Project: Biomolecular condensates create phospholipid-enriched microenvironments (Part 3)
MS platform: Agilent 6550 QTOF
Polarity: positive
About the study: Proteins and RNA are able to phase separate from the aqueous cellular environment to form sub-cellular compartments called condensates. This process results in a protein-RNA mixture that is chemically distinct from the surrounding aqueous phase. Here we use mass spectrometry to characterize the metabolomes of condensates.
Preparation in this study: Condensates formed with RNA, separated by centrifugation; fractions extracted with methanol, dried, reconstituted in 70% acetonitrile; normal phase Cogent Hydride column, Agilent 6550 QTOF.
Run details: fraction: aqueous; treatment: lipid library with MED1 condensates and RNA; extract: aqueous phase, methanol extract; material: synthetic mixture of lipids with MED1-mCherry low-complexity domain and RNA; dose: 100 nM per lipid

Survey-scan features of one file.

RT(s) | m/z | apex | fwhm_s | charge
1102 | 349.233 | 3.0e3 | 66 | -
1102 | 250.185 | 3.0e3 | 13 | -
1102 | 357.311 | 2.6e3 | 29 | -
1102 | 324.188 | 2.6e3 | 9 | -
1102 | 295.261 | 2.6e3 | 10 | -
1102 | 268.163 | 2.1e3 | 11 | -
1103 | 283.263 | 6.3e3 | 20 | -
1103 | 271.196 | 3.7e3 | 12 | -
1103 | 219.103 | 3.6e3 | 32 | -
1103 | 400.253 | 3.2e3 | 83 | -
1103 | 264.244 | 3.1e3 | 24 | -
1103 | 321.274 | 3.0e3 | 54 | -
1103 | 341.307 | 2.9e3 | 6 | -
1103 | 397.269 | 2.3e3 | 7 | -
1104 | 299.222 | 7.6e3 | 13 | -
1104 | 223.129 | 6.1e3 | 61 | -
1104 | 183.101 | 4.1e3 | 32 | -
1104 | 207.100 | 4.1e3 | 78 | -
1104 | 245.187 | 2.8e3 | 11 | -
1104 | 537.024 | 2.7e3 | 27 | -
1105 | 249.184 | 8.9e3 | 132 | -
1105 | 337.236 | 7.2e3 | 6 | -
1105 | 317.057 | 6.4e3 | 48 | -
1105 | 282.279 | 4.8e3 | 38 | -
1105 | 354.241 | 3.8e3 | 8 | -
1105 | 191.107 | 3.7e3 | 81 | -
1105 | 204.121 | 3.6e3 | 59 | -
1105 | 267.230 | 3.0e3 | 48 | -
1105 | 385.133 | 2.9e3 | 75 | -
1105 | 303.268 | 2.9e3 | 60 | -
1106 | 715.489 | 9.9e3 | 118 | -
1106 | 205.086 | 8.0e3 | 111 | -
1106 | 341.272 | 5.3e3 | 47 | -
1106 | 137.060 | 4.1e3 | 82 | -
1106 | 211.132 | 3.3e3 | 50 | -
1107 | 198.159 | 7.6e3 | 110 | -
1107 | 88.075 | 6.5e3 | 25 | -
1107 | 236.172 | 6.0e3 | 83 | -
1107 | 349.306 | 3.7e3 | 85 | -
1107 | 275.237 | 3.7e3 | 16 | -
1107 | 386.261 | 3.7e3 | 30 | -
1107 | 195.137 | 3.6e3 | 81 | -
1107 | 327.289 | 3.5e3 | 10 | -
1107 | 364.182 | 3.3e3 | 78 | -
1107 | 239.199 | 3.2e3 | 76 | -
1107 | 201.112 | 3.0e3 | 35 | -
1108 | 355.293 | 5.5e3 | 94 | -
1108 | 259.198 | 4.7e3 | 32 | -
1108 | 229.143 | 4.2e3 | 84 | -
1108 | 256.192 | 3.5e3 | 79 | -
1109 | 273.218 | 4.6e3 | 56 | -
1110 | 195.102 | 5.9e3 | 83 | -
1110 | 227.128 | 3.9e3 | 30 | -
1111 | 299.225 | 6.5e3 | 12 | -
1111 | 643.346 | 5.8e3 | 25 | -
1111 | 279.268 | 5.2e3 | 94 | -
1111 | 194.118 | 4.1e3 | 89 | -
1112 | 215.128 | 8.1e3 | 121 | -
1113 | 285.171 | 6.3e3 | 111 | -
1114 | 313.197 | 7.6e3 | 30 | -
1114 | 143.118 | 6.1e3 | 44 | -
1115 | 121.051 | 9.6e3 | 125 | -
1115 | 163.075 | 5.6e3 | 38 | -
1115 | 205.159 | 4.9e3 | 64 | -
1116 | 219.174 | 6.7e3 | 104 | -
1116 | 303.198 | 6.6e3 | 106 | -
1117 | 265.105 | 5.3e3 | 86 | -
1119 | 332.954 | 7.7e3 | 53 | -
1119 | 257.177 | 6.4e3 | 41 | -
1119 | 674.463 | 5.6e3 | 75 | -
1120 | 213.185 | 7.4e3 | 116 | -
1122 | 345.117 | 1.8e4 | 85 | -
1122 | 255.232 | 7.7e3 | 112 | -
1124 | 227.160 | 7.5e3 | 123 | -
1124 | 269.174 | 7.3e3 | 41 | -
1127 | 291.266 | 8.5e3 | 123 | -
1128 | 267.158 | 9.6e3 | 201 | -
1129 | 269.247 | 6.7e3 | 118 | -
1131 | 412.281 | 1.1e4 | 91 | -
1131 | 323.185 | 7.9e3 | 134 | -
1131 | 342.226 | 7.6e3 | 77 | -
1135 | 328.112 | 2.1e4 | 83 | -
1138 | 381.239 | 8.7e3 | 176 | -
1139 | 227.159 | 7.2e3 | 7 | -
1141 | 379.182 | 1.3e4 | 93 | -
1142 | 327.209 | 1.2e4 | 168 | -
1146 | 407.073 | 1.1e4 | 71 | -
1147 | 332.103 | 1.5e4 | 90 | -
1149 | 323.185 | 7.3e3 | 6 | -
1150 | 291.262 | 8.5e3 | 18 | -
1150 | 313.238 | 7.7e3 | 21 | -
1152 | 238.225 | 1.0e4 | 115 | -
1156 | 277.251 | 9.5e3 | 201 | -
1159 | 121.051 | 7.8e3 | 21 | -
1161 | 291.265 | 1.1e4 | 46 | -
1162 | 265.253 | 9.4e3 | 175 | -
1162 | 227.159 | 7.4e3 | 18 | -
1163 | 341.199 | 7.5e3 | 8 | -
1165 | 149.059 | 1.1e4 | 121 | -
1166 | 165.054 | 7.1e3 | 10 | -
